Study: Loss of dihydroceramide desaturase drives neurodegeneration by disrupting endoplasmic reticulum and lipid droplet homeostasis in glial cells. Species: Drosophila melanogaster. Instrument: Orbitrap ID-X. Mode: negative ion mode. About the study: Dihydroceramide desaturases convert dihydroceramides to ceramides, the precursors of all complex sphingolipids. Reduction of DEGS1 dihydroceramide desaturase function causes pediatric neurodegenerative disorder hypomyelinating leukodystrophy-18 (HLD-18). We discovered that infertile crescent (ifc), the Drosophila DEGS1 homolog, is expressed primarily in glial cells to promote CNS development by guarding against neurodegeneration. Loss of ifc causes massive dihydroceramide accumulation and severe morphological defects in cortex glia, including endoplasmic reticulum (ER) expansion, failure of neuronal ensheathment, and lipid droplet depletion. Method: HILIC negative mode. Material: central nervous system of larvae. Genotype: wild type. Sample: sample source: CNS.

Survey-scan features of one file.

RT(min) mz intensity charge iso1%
11.54 78.959 6.7e3 - -
11.54 142.051 6.4e3 - -
11.54 117.019 4.3e3 - -
11.54 112.004 3.5e3 - -
11.54 94.993 3.3e3 - -
11.54 136.040 3.3e3 - -
11.54 158.036 3.1e3 - -
11.54 107.050 2.8e3 - -
11.54 194.869 2.7e3 - -
11.54 132.057 2.6e3 - -
11.54 122.025 2.4e3 - -
11.54 156.057 2.2e3 - -
11.54 90.970 2.0e3 - -
11.54 82.041 1.9e3 - -
11.57 141.021 1.2e4 - -
11.57 85.029 3.6e3 - -
11.57 129.019 3.6e3 - -
11.57 160.025 3.2e3 - -
11.57 127.051 2.9e3 - -
11.57 129.030 2.0e3 - -
11.60 92.022 8.2e3 - -
11.60 137.035 4.7e3 - -
11.60 166.957 2.9e3 - -
11.60 86.025 2.9e3 - -
11.60 147.030 2.5e3 - -
11.60 94.030 2.5e3 - -
11.60 150.056 2.3e3 - -
11.60 196.867 2.1e3 - -
11.60 184.051 2.1e3 - -
11.60 212.913 2.1e3 - -
11.64 194.906 9.2e3 - -
11.64 78.958 5.1e3 - -
11.64 116.927 5.1e3 - -
11.64 130.051 4.7e3 - -
11.64 107.025 4.7e3 - -
11.64 111.056 3.6e3 - -
11.64 142.041 3.5e3 - -
11.64 199.170 2.7e3 - -
11.64 154.947 2.0e3 - -
11.64 153.030 1.9e3 - -
